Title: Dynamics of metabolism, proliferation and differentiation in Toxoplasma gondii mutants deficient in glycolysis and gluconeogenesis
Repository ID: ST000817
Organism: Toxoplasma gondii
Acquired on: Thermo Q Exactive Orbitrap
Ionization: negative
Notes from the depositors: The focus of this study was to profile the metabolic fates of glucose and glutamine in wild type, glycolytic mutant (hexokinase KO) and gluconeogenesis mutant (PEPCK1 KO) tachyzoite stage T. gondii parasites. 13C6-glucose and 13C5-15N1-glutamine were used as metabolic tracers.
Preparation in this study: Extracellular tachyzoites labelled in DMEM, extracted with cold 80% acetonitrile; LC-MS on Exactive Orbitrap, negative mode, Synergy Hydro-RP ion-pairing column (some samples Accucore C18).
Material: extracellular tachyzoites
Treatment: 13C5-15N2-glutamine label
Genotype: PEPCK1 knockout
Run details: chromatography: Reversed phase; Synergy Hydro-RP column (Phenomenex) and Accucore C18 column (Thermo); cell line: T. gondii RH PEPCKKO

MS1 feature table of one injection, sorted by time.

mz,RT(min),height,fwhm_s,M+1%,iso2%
692.620,16.09,1.1e5,3,-,-
253.144,16.09,6.6e4,4,-,-
213.015,16.10,9.8e4,3,-,-
256.059,16.10,8.4e4,3,-,-
666.605,16.10,8.3e4,5,-,-
623.345,16.10,1.7e5,13,-,-
289.129,16.10,7.8e4,4,-,-
365.095,16.11,3.5e5,4,-,-
802.434,16.11,3.1e5,3,-,-
465.334,16.11,1.2e5,5,-,-
769.512,16.11,1.0e5,5,-,-
405.268,16.11,6.1e4,3,-,-
211.097,16.12,1.1e5,4,-,-
313.238,16.12,1.0e5,10,-,-
191.007,16.12,7.0e4,4,-,-
888.569,16.12,6.6e4,5,-,-
674.428,16.12,6.4e4,2,-,-
111.044,16.12,6.0e4,6,-,-
122.024,16.13,1.0e5,2,-,-
776.481,16.13,7.0e4,3,-,-
212.999,16.13,6.1e4,3,-,-
185.045,16.13,6.8e4,3,-,-
513.162,16.14,6.4e4,4,-,-
351.237,16.14,2.3e5,15,-,-
367.092,16.14,1.6e5,3,-,-
624.955,16.14,1.0e5,1,-,-
181.086,16.14,8.5e4,1,-,-
412.096,16.14,8.2e4,2,-,-
215.032,16.14,7.4e4,4,-,-
839.487,16.14,7.3e4,3,-,-
450.300,16.14,7.0e4,6,-,-
157.011,16.14,6.7e4,5,-,-
296.890,16.14,6.7e4,2,-,-
138.012,16.14,6.3e4,10,-,-
397.078,16.14,6.1e4,5,-,-
418.167,16.14,3.6e5,16,-,-
368.247,16.14,2.1e5,7,-,-
645.327,16.14,1.9e5,17,-,-
310.178,16.14,1.6e5,7,-,-
628.408,16.14,1.4e5,2,-,-
215.075,16.14,1.2e5,3,-,-
515.131,16.14,1.2e5,10,-,-
366.098,16.14,1.1e5,4,-,-
670.414,16.14,1.1e5,2,-,-
144.066,16.14,1.1e5,2,-,-
822.577,16.14,1.1e5,2,-,-
624.348,16.14,1.0e5,1,-,-
676.966,16.14,9.3e4,9,-,-
196.024,16.14,8.9e4,1,-,-
284.114,16.14,8.8e4,3,-,-
609.429,16.14,8.1e4,4,-,-
387.115,16.14,6.1e4,9,-,-
523.349,16.15,1.4e5,4,-,-
778.561,16.15,1.4e5,3,-,-
161.044,16.15,1.4e5,3,-,-
787.525,16.15,1.2e5,4,-,-
227.128,16.15,1.1e5,7,-,-
513.320,16.15,1.1e5,2,-,-
805.580,16.15,1.0e5,3,-,-
451.087,16.15,1.0e5,5,-,-
860.693,16.15,9.4e4,2,-,-
834.615,16.15,8.6e4,1,-,-
184.014,16.15,8.6e4,4,-,-
944.941,16.15,8.5e4,2,-,-
448.147,16.15,8.5e4,3,-,-
177.055,16.15,7.4e4,3,-,-
209.081,16.15,6.8e4,4,-,-
215.009,16.15,8.4e4,2,-,-
381.152,16.16,9.1e4,3,-,-
856.607,16.16,8.5e4,2,-,-
241.108,16.16,6.5e4,3,-,-
130.991,16.16,6.4e4,4,-,-
229.071,16.17,1.0e5,2,-,-
287.971,16.17,6.4e4,3,-,-
411.094,16.17,2.8e5,24,-,-
233.103,16.17,1.3e5,6,-,-
798.526,16.17,1.2e5,5,-,-
631.311,16.17,1.2e5,4,-,-
394.263,16.17,9.9e4,1,-,-
480.310,16.17,9.1e4,7,-,-
800.498,16.17,7.1e4,4,-,-
289.129,16.18,8.2e4,3,-,-
409.310,16.18,6.8e4,7,-,-
193.050,16.18,6.2e4,3,-,-
329.153,16.18,6.0e4,3,-,-
444.312,16.18,7.3e4,2,-,-
765.504,16.18,6.6e4,2,-,-
888.569,16.18,6.4e4,3,-,-
314.177,16.19,1.3e5,10,-,-
860.694,16.19,1.0e5,2,-,-
227.092,16.19,8.2e4,4,-,-
379.191,16.19,6.8e4,5,-,-
801.503,16.19,6.4e4,3,-,-
244.985,16.19,1.9e5,82,-,-
111.044,16.19,6.4e4,2,-,-
794.548,16.19,7.1e4,5,-,-
624.348,16.19,6.4e4,2,-,-
448.147,16.20,9.9e4,2,-,-
357.109,16.20,6.6e4,7,-,-
722.507,16.20,1.7e5,6,-,-
138.859,16.20,8.5e4,3,-,-
692.459,16.20,6.3e4,2,56,-
141.091,16.21,1.2e5,3,-,-
310.157,16.21,1.1e5,1,-,-
315.254,16.21,8.6e4,2,-,-
746.506,16.21,7.5e4,3,-,-
341.196,16.21,7.3e4,2,-,-
647.477,16.21,7.2e4,4,-,-
776.480,16.21,6.8e4,2,-,-
693.623,16.21,6.7e4,3,-,-
516.319,16.21,8.4e4,3,-,-
817.452,16.21,7.7e4,3,-,-
396.185,16.21,7.5e4,2,-,-
185.045,16.21,6.1e4,2,-,-
437.115,16.22,2.0e5,32,-,-
670.415,16.22,1.6e5,2,-,-
171.026,16.22,1.1e5,14,-,-
163.039,16.22,9.4e4,2,-,-
234.158,16.22,9.4e4,4,-,-
196.024,16.22,8.5e4,3,-,-
330.980,16.22,8.5e4,2,-,-
372.128,16.22,8.5e4,2,-,-
615.369,16.22,8.0e4,2,-,-
158.900,16.22,6.7e4,2,-,-
361.998,16.22,6.4e4,3,-,-
640.383,16.22,1.1e5,4,-,-
174.886,16.22,6.9e4,3,-,-
787.525,16.23,1.1e5,2,-,-
848.651,16.23,7.3e4,3,-,-
692.620,16.24,9.0e4,2,-,-
437.339,16.24,8.7e4,1,-,-
745.397,16.24,1.4e5,2,-,-
666.417,16.24,1.3e5,3,-,-
844.946,16.24,1.2e5,1,-,-
174.084,16.24,1.1e5,6,-,-
294.982,16.24,1.0e5,8,-,-
179.070,16.24,9.9e4,2,-,-
486.155,16.24,9.7e4,2,-,-
725.425,16.24,8.6e4,2,-,-
212.910,16.24,7.2e4,3,-,-
576.358,16.24,7.1e4,3,-,-
298.247,16.24,7.1e4,3,-,-
323.133,16.25,1.7e5,4,-,-
215.075,16.25,1.1e5,4,-,-
134.048,16.25,1.0e5,2,-,-
215.092,16.25,9.3e4,4,-,-
447.256,16.25,8.0e4,2,-,-
194.905,16.25,2.1e5,20,-,-
709.610,16.25,9.2e4,2,-,-
649.406,16.25,8.0e4,2,-,-
663.481,16.25,7.7e4,3,-,-
430.974,16.26,6.8e4,2,-,-
128.034,16.27,1.0e5,2,-,-
810.529,16.27,1.2e5,6,-,-
219.983,16.27,6.2e4,7,-,-
169.833,16.27,2.2e5,33,-,-
292.104,16.27,1.2e5,8,-,-
306.919,16.27,1.2e5,4,-,-
316.948,16.27,1.1e5,10,-,-
521.327,16.27,9.0e4,2,-,-
329.153,16.27,7.4e4,4,-,-
396.259,16.27,6.9e4,5,-,-
269.139,16.27,6.0e4,1,-,-
673.429,16.28,2.8e5,5,-,-
413.200,16.28,1.3e5,5,-,-
379.179,16.28,1.2e5,4,-,-
125.096,16.28,1.0e5,2,-,-
644.396,16.28,8.5e4,4,-,-
193.050,16.28,7.3e4,8,-,-
180.029,16.28,7.2e4,4,-,-
371.237,16.28,1.4e5,9,-,-
267.144,16.28,9.4e4,3,-,-
566.329,16.28,7.9e4,4,-,-
647.321,16.29,1.5e5,6,-,-
887.565,16.29,1.3e5,2,-,-
184.934,16.29,1.1e5,2,-,-
213.076,16.29,1.0e5,8,-,-
196.901,16.29,8.6e4,3,-,-
774.537,16.29,8.0e4,7,-,-
181.013,16.29,7.3e4,3,-,-
197.045,16.29,7.0e4,2,-,-
281.249,16.29,2.3e5,8,-,-
195.066,16.29,1.2e5,4,-,-
139.075,16.29,1.1e5,3,-,-
225.113,16.29,9.4e4,12,-,-
191.034,16.29,9.1e4,3,-,-
199.133,16.29,8.7e4,6,-,-
185.045,16.29,6.5e4,3,-,-
225.149,16.29,6.4e4,1,-,-
169.024,16.29,6.1e4,3,-,-
129.018,16.30,3.6e5,20,-,-
768.509,16.30,2.9e5,10,76,-
947.468,16.30,2.8e5,2,-,-
132.899,16.30,2.2e5,25,-,-
921.608,16.30,1.9e5,5,64,-
671.267,16.30,1.5e5,3,-,-
231.087,16.30,1.3e5,3,-,-
283.192,16.30,1.3e5,2,-,-
224.803,16.30,1.3e5,3,-,-
731.631,16.30,1.2e5,5,-,-
